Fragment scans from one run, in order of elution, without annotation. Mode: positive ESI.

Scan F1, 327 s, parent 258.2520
ms2 = {57.0713: 215, 62.0637: 96, 65.0442: 78, 71.0905: 207, 72.0489: 598, 72.0841: 63, 74.0624: 46, 85.1060: 161, 86.0622: 41, 91.0595: 91, 97.1012: 41, 103.0626: 50, 107.0936: 70, 116.0646: 41, 133.0869: 50, 137.9753: 67, 138.9544: 43, 140.9147: 68, 141.0066: 50, 142.0740: 48, 147.1246: 46, 160.0600: 54, 182.9192: 43, 186.2377: 48, 200.9299: 46, 207.0390: 44, 212.2449: 674, 213.2400: 55, 213.2548: 81, 215.1371: 43, 219.1009: 83, 227.1554: 59, 230.2556: 999, 231.2605: 194, 240.2398: 807, 242.2462: 57}

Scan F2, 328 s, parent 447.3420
ms2 = {79.0568: 210, 91.0588: 394, 93.0736: 497, 95.0889: 532, 105.0751: 999, 107.0899: 188, 109.1038: 296, 117.0737: 222, 119.0917: 596, 121.1049: 160, 128.0678: 176, 129.0762: 217, 131.0905: 587, 133.1084: 460, 135.1217: 268, 143.0910: 473, 144.0923: 148, 145.1077: 992, 147.1198: 215, 155.0946: 259, 157.1090: 408, 159.1242: 270, 161.1391: 239, 169.1062: 327, 171.1240: 467, 173.1340: 273, 183.1239: 594, 185.1394: 241, 187.1528: 159, 195.1215: 235, 197.1374: 362, 199.1561: 226, 211.1570: 196, 223.1557: 197, 267.2245: 138, 347.8265: 396}

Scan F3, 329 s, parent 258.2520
ms2 = {57.0724: 90, 58.0723: 44, 71.0909: 96, 72.0486: 999, 72.0941: 52, 73.0514: 58, 83.0892: 48, 84.0488: 44, 86.0628: 54, 90.0630: 44, 122.9646: 48, 126.0956: 46, 136.9359: 114, 138.9601: 52, 146.0718: 62, 153.9833: 46, 156.9707: 90, 172.0567: 56, 172.0755: 48, 180.9347: 56, 182.9147: 56, 182.9248: 116, 188.1140: 78, 195.1060: 46, 198.9392: 52, 200.9443: 90, 212.2455: 626, 213.2471: 68, 216.0924: 46, 217.9483: 48, 227.1504: 50, 228.1604: 50, 230.2558: 722, 231.2504: 128, 240.2370: 303, 241.2334: 48}

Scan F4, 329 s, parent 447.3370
ms2 = {77.0429: 158, 81.0751: 225, 91.0588: 618, 93.0738: 720, 95.0899: 411, 105.0736: 999, 107.0904: 318, 109.1068: 187, 110.1132: 161, 117.0738: 214, 119.0899: 457, 121.1075: 134, 131.0881: 619, 133.1048: 511, 142.0843: 213, 143.0904: 438, 145.1059: 699, 147.1202: 208, 155.0938: 211, 156.0970: 160, 157.1084: 310, 159.1213: 335, 171.1217: 510, 173.1411: 226, 179.0922: 139, 183.1195: 419, 185.1378: 361, 187.1533: 159, 195.1276: 158, 197.1413: 321, 198.1438: 198, 209.1419: 181, 211.1534: 232, 223.1571: 299, 251.1886: 179, 447.3418: 142}

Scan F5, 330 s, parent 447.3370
ms2 = {81.0724: 216, 84.0847: 204, 91.0599: 386, 93.0755: 394, 95.0903: 439, 105.0743: 857, 107.0884: 655, 109.0990: 233, 117.0744: 234, 119.0906: 716, 121.1059: 361, 131.0902: 428, 133.1080: 324, 135.1217: 297, 143.0890: 488, 145.1077: 999, 147.1225: 577, 154.0841: 189, 155.0902: 270, 157.1071: 284, 158.1065: 188, 159.1224: 395, 167.0949: 228, 169.1066: 444, 171.1237: 252, 173.1396: 347, 183.1224: 447, 185.1383: 493, 187.1575: 200, 191.0942: 283, 197.1384: 448, 199.1530: 599, 211.1569: 184, 213.1690: 251, 221.1403: 233, 347.8286: 287}

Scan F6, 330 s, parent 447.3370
ms2 = {79.0588: 240, 81.0740: 183, 91.0587: 506, 93.0739: 601, 95.0887: 525, 105.0747: 878, 107.0889: 423, 109.1061: 346, 115.0596: 178, 117.0723: 169, 119.0899: 999, 121.1050: 244, 131.0892: 572, 133.1083: 504, 135.1225: 179, 143.0900: 590, 145.1059: 984, 147.1232: 389, 155.0913: 229, 157.1059: 334, 159.1233: 521, 171.1220: 399, 173.1380: 221, 181.1058: 410, 183.1246: 311, 184.1294: 193, 185.1392: 270, 187.1514: 242, 195.1229: 196, 197.1385: 280, 199.1517: 439, 209.1397: 368, 211.1535: 259, 225.1693: 175, 239.1910: 183, 347.8290: 304}

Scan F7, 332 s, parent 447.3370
ms2 = {79.0567: 251, 81.0749: 391, 91.0576: 721, 93.0731: 607, 95.0879: 453, 105.0739: 866, 107.0903: 362, 109.1047: 219, 119.0898: 629, 121.1066: 225, 128.0645: 237, 130.0822: 210, 131.0892: 387, 132.0939: 243, 133.1065: 836, 135.1218: 235, 143.0916: 398, 145.1084: 999, 147.1236: 537, 155.0914: 285, 156.0968: 226, 157.1058: 584, 158.1089: 217, 159.1222: 429, 169.1078: 435, 171.1237: 397, 173.1386: 273, 183.1237: 504, 185.1402: 667, 195.1242: 221, 197.1391: 391, 209.1377: 289, 221.1385: 204, 237.1687: 282, 249.1763: 260, 447.3380: 273}

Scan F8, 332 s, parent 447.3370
ms2 = {91.0598: 497, 93.0728: 601, 95.0892: 211, 105.0753: 798, 106.0780: 184, 107.0917: 347, 109.1071: 200, 115.0586: 154, 117.0730: 156, 119.0897: 432, 121.1053: 240, 129.0728: 244, 131.0899: 663, 133.1074: 623, 135.1199: 291, 143.0924: 613, 144.0912: 180, 145.1072: 999, 147.1225: 287, 153.0747: 180, 155.0909: 307, 157.1080: 344, 159.1227: 349, 167.0921: 160, 169.1084: 627, 171.1242: 379, 173.1404: 312, 183.1241: 520, 185.1410: 210, 195.1241: 209, 199.1575: 188, 209.1378: 390, 211.1545: 240, 223.1542: 175, 235.1555: 206, 251.1865: 170}

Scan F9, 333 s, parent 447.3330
ms2 = {79.0501: 219, 79.0586: 262, 81.0738: 315, 91.0592: 580, 93.0715: 360, 95.0885: 583, 105.0727: 999, 107.0899: 601, 109.1069: 246, 117.0727: 218, 119.0891: 617, 121.1075: 405, 129.0731: 378, 131.0911: 923, 133.1075: 458, 135.1225: 536, 143.0906: 957, 145.1053: 932, 146.1086: 210, 147.1177: 571, 155.0925: 386, 157.1090: 364, 159.1212: 418, 169.1062: 397, 171.1254: 574, 173.1375: 373, 183.1205: 473, 185.1365: 336, 195.1206: 340, 197.1384: 458, 207.1217: 341, 221.1387: 284, 225.1643: 216, 235.1523: 204, 251.1873: 232, 447.3394: 231}

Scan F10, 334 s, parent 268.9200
ms2 = {71.0906: 60, 85.1021: 26, 86.0650: 114, 87.0465: 36, 93.0663: 26, 112.9760: 29, 114.0591: 59, 129.0796: 23, 151.0311: 24, 194.0996: 31, 200.9319: 27, 212.2440: 428, 230.2543: 999, 254.2533: 80}

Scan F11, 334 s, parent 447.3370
ms2 = {77.0433: 145, 91.0589: 374, 93.0752: 402, 95.0895: 484, 103.0564: 180, 105.0736: 999, 107.0903: 390, 109.1056: 265, 119.0899: 370, 121.1057: 181, 129.0733: 215, 131.0922: 592, 133.1074: 403, 135.1189: 159, 143.0924: 509, 145.1068: 733, 146.1078: 147, 147.1220: 300, 155.0879: 260, 157.1053: 391, 159.1230: 393, 169.1098: 210, 171.1229: 329, 173.1335: 274, 181.1067: 261, 183.1242: 420, 185.1391: 387, 187.1505: 251, 195.1236: 245, 197.1405: 264, 199.1508: 139, 209.1411: 186, 211.1578: 138, 213.1661: 146, 223.1565: 215, 447.3391: 298}

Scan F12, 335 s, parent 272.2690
ms2 = {85.0986: 23, 87.0473: 93, 93.0680: 37, 132.9143: 41, 179.0857: 21, 212.2457: 408, 213.2440: 73, 230.2545: 999, 231.2564: 158, 235.1799: 26}

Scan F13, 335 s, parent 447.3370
ms2 = {77.0428: 145, 81.0737: 161, 91.0584: 357, 93.0734: 332, 95.0897: 439, 105.0745: 708, 107.0900: 261, 109.1074: 169, 117.0752: 193, 119.0893: 539, 129.0740: 227, 131.0892: 630, 133.1064: 328, 143.0913: 280, 144.0948: 144, 145.1065: 999, 147.1211: 253, 157.1046: 225, 159.1216: 466, 169.1079: 269, 171.1227: 351, 173.1360: 125, 179.0859: 133, 183.1243: 208, 185.1340: 323, 186.1362: 151, 187.1501: 172, 189.1693: 135, 195.1252: 329, 199.1573: 210, 209.1391: 156, 211.1563: 155, 213.1714: 173, 237.1764: 136, 249.1719: 152, 387.3113: 125}

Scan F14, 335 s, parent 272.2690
ms2 = {85.1050: 32, 86.0614: 42, 87.0495: 105, 130.9205: 37, 131.0886: 24, 132.9085: 31, 150.9214: 22, 165.9255: 20, 212.2444: 381, 213.2499: 42, 230.2548: 999, 231.2587: 167, 232.2609: 21, 254.2561: 56}

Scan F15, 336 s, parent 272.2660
ms2 = {86.0643: 37, 87.0489: 79, 148.9217: 20, 212.2421: 351, 213.2467: 35, 230.2555: 999, 231.2576: 117, 232.2609: 25, 254.2543: 54}

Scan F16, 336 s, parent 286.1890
ms2 = {128.0657: 37, 129.0730: 35, 155.0900: 26, 156.0864: 258, 157.0933: 172, 169.0958: 35, 170.1019: 999, 171.1094: 753, 172.1156: 182, 182.1020: 35, 183.1106: 25, 184.1185: 215, 185.1229: 24, 196.1189: 52, 198.1349: 38, 240.1850: 37, 286.1929: 24}

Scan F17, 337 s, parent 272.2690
ms2 = {85.1053: 32, 86.0651: 78, 87.0474: 86, 212.2461: 326, 230.2546: 999, 231.2614: 134, 254.2592: 58, 255.2654: 26}

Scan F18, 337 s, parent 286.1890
ms2 = {128.0690: 33, 129.0783: 26, 153.0759: 20, 154.0757: 27, 155.0905: 22, 156.0857: 225, 157.0941: 153, 168.0871: 32, 169.0947: 24, 170.1025: 999, 171.1093: 680, 172.1147: 175, 182.1021: 28, 184.1180: 238, 185.1229: 36, 196.1181: 22, 240.1837: 26, 286.1880: 24}

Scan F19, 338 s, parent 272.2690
ms2 = {71.0894: 59, 85.1043: 38, 86.0661: 48, 87.0495: 132, 95.0896: 23, 97.1041: 24, 146.9125: 55, 212.2448: 465, 213.2512: 57, 230.2550: 999, 231.2629: 107, 254.2510: 25}

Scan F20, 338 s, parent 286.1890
ms2 = {91.0607: 20, 94.0714: 28, 106.0858: 32, 115.0606: 31, 128.0673: 66, 129.0723: 44, 153.0757: 47, 155.0901: 25, 156.0871: 388, 157.0919: 249, 158.1007: 45, 168.0866: 24, 169.0957: 39, 170.1024: 999, 171.1095: 762, 172.1163: 243, 180.9193: 23, 183.1121: 47, 184.1185: 241, 185.1219: 60, 196.1193: 56, 197.1287: 69, 198.1362: 58, 198.9356: 21, 286.1913: 21}

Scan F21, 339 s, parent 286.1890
ms2 = {106.0690: 21, 127.0578: 33, 129.0751: 38, 138.9575: 22, 153.0865: 38, 155.0916: 66, 156.0859: 192, 157.0942: 150, 158.0926: 23, 169.0962: 31, 170.1015: 999, 171.1095: 619, 172.1149: 165, 173.1172: 26, 184.1189: 125, 185.1233: 35, 196.1171: 23, 197.0801: 40, 197.1257: 23, 198.1328: 49, 198.9382: 38, 228.1102: 23, 240.2406: 35, 286.1857: 24}

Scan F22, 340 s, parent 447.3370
ms2 = {79.0575: 183, 81.0750: 248, 91.0578: 999, 93.0740: 484, 95.0904: 380, 105.0747: 817, 107.0906: 502, 109.1074: 177, 117.0740: 210, 119.0910: 537, 121.1050: 227, 129.0713: 185, 131.0899: 882, 133.1063: 408, 135.1224: 195, 143.0881: 339, 145.1066: 980, 147.1223: 288, 155.0888: 236, 157.1074: 304, 159.1217: 540, 169.1076: 357, 171.1235: 492, 181.1081: 370, 183.1248: 259, 185.1398: 447, 187.1555: 179, 195.1244: 234, 197.1391: 276, 199.1548: 204, 209.1406: 417, 211.1543: 342, 213.1630: 173, 225.1706: 163, 265.2007: 208, 447.3335: 190}

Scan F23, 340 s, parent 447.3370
ms2 = {77.0426: 197, 79.0581: 346, 91.0585: 555, 93.0744: 659, 95.0884: 620, 105.0741: 680, 107.0896: 733, 109.1065: 193, 119.0893: 614, 121.1061: 195, 131.0899: 501, 133.1051: 534, 143.0893: 648, 145.1055: 999, 147.1183: 311, 155.0909: 337, 157.1049: 474, 159.1217: 519, 161.1360: 295, 169.1081: 211, 171.1206: 515, 173.1367: 228, 181.1048: 361, 183.1255: 425, 185.1406: 418, 187.1560: 279, 195.1225: 423, 197.1423: 543, 198.1413: 314, 199.1535: 452, 209.1383: 438, 211.1555: 276, 221.1395: 239, 223.1576: 193, 225.1637: 247, 291.2184: 206}

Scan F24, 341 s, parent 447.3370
ms2 = {91.0587: 454, 93.0742: 838, 95.0899: 398, 105.0740: 882, 107.0900: 451, 115.0588: 195, 117.0748: 250, 119.0906: 437, 121.1066: 323, 128.0648: 219, 131.0914: 376, 133.1062: 340, 135.1210: 213, 143.0897: 373, 145.1072: 999, 155.0909: 243, 157.1056: 302, 159.1223: 525, 169.1061: 365, 170.1150: 242, 171.1250: 281, 173.1416: 220, 181.1065: 215, 182.1101: 274, 183.1223: 445, 185.1393: 517, 195.1240: 313, 197.1387: 288, 199.1537: 217, 211.1525: 245, 213.1684: 193, 223.1546: 244, 225.1722: 182, 252.1955: 264, 387.3200: 192, 447.3362: 221}

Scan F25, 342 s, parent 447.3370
ms2 = {79.0585: 203, 81.0721: 159, 91.0584: 370, 93.0742: 474, 95.0904: 362, 105.0743: 566, 107.0903: 362, 109.1067: 179, 115.0614: 148, 117.0716: 318, 119.0806: 148, 119.0893: 527, 121.1049: 332, 129.0761: 170, 131.0914: 182, 133.1071: 407, 143.0913: 300, 145.1058: 999, 146.1098: 215, 147.1219: 316, 155.0916: 193, 157.1065: 257, 159.1218: 250, 161.1410: 147, 169.1046: 176, 171.1205: 278, 173.1362: 216, 183.1201: 459, 185.1386: 408, 187.1552: 147, 195.1223: 267, 197.1395: 358, 209.1422: 174, 211.1547: 225, 253.2025: 165, 347.8272: 181}

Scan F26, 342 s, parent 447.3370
ms2 = {105.0734: 277, 117.0748: 307, 119.0892: 267, 128.0665: 202, 129.0745: 335, 131.0899: 588, 133.1085: 321, 135.1227: 311, 141.0751: 255, 143.0902: 905, 145.1069: 847, 146.1061: 267, 147.1220: 435, 155.0910: 416, 156.0959: 301, 157.1063: 999, 159.1191: 965, 161.1374: 270, 167.0931: 273, 169.1066: 452, 171.1211: 588, 181.1054: 396, 182.1115: 273, 183.1209: 470, 184.1299: 228, 185.1393: 758, 187.1521: 223, 195.1236: 213, 197.1400: 274, 199.1537: 243, 208.1296: 207, 211.1575: 245, 223.1561: 280, 225.1660: 322, 239.1826: 255, 387.3190: 215}

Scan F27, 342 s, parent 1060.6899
ms2 = {135.0858: 17, 191.1146: 6, 209.1240: 33, 365.2636: 7, 391.2670: 28, 445.1777: 6, 459.2787: 6, 463.2666: 33, 464.2579: 7, 481.2510: 6, 510.4582: 7, 594.3677: 21, 595.3411: 13, 608.9557: 10, 620.4053: 11, 664.9598: 10, 707.4135: 23, 707.4387: 15, 707.4586: 21, 708.4453: 7, 709.4597: 9, 744.4946: 13, 768.9402: 8, 816.4836: 61, 817.4877: 14, 817.5319: 8, 834.5029: 44, 849.2293: 8, 917.6229: 6, 947.5662: 7, 947.6119: 15, 948.5794: 15, 990.6893: 11, 1041.2371: 8, 1042.6746: 9, 1060.6754: 999}

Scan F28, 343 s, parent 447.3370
ms2 = {79.0583: 324, 81.0742: 230, 91.0578: 623, 93.0747: 506, 95.0905: 493, 105.0731: 756, 107.0911: 405, 119.0882: 521, 121.1042: 169, 128.0637: 197, 129.0737: 343, 131.0902: 544, 133.1038: 494, 135.1243: 196, 141.0736: 222, 143.0910: 595, 145.1047: 999, 146.1104: 193, 147.1228: 292, 149.1255: 179, 155.0914: 241, 157.1071: 308, 159.1226: 271, 169.1059: 314, 171.1230: 628, 173.1361: 316, 181.1056: 338, 183.1244: 393, 185.1394: 489, 187.1530: 162, 195.1291: 233, 197.1385: 252, 199.1478: 188, 211.1570: 238, 212.1566: 184, 447.3308: 181}

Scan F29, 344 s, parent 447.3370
ms2 = {105.0741: 190, 115.0574: 217, 117.0737: 338, 119.0898: 539, 128.0663: 284, 129.0707: 200, 131.0887: 390, 133.1059: 471, 141.0734: 266, 143.0897: 610, 144.0938: 215, 145.1063: 999, 147.1187: 345, 155.0909: 361, 157.1058: 690, 159.1230: 486, 168.0967: 182, 169.1080: 293, 171.1212: 590, 173.1374: 338, 181.1079: 544, 182.1137: 232, 183.1209: 474, 184.1294: 307, 185.1388: 377, 187.1535: 208, 195.1230: 328, 197.1370: 292, 199.1529: 331, 209.1377: 274, 210.1437: 191, 211.1521: 479, 221.1393: 209, 223.1513: 331, 225.1705: 231, 347.8222: 220}

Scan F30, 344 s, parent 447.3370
ms2 = {77.0431: 202, 81.0769: 249, 91.0594: 518, 93.0740: 572, 95.0885: 315, 105.0736: 866, 107.0890: 941, 109.1046: 280, 117.0765: 398, 119.0905: 658, 121.1041: 359, 128.0643: 210, 129.0726: 426, 131.0929: 495, 133.1060: 579, 135.1206: 226, 142.0839: 250, 143.0883: 460, 145.1072: 999, 147.1211: 532, 155.0910: 250, 157.1092: 424, 159.1232: 252, 169.1065: 267, 171.1214: 375, 181.1076: 310, 183.1248: 570, 185.1389: 561, 195.1207: 471, 197.1369: 470, 210.1414: 312, 211.1535: 374, 235.1522: 198, 279.2209: 225, 347.8297: 252, 447.3394: 290}
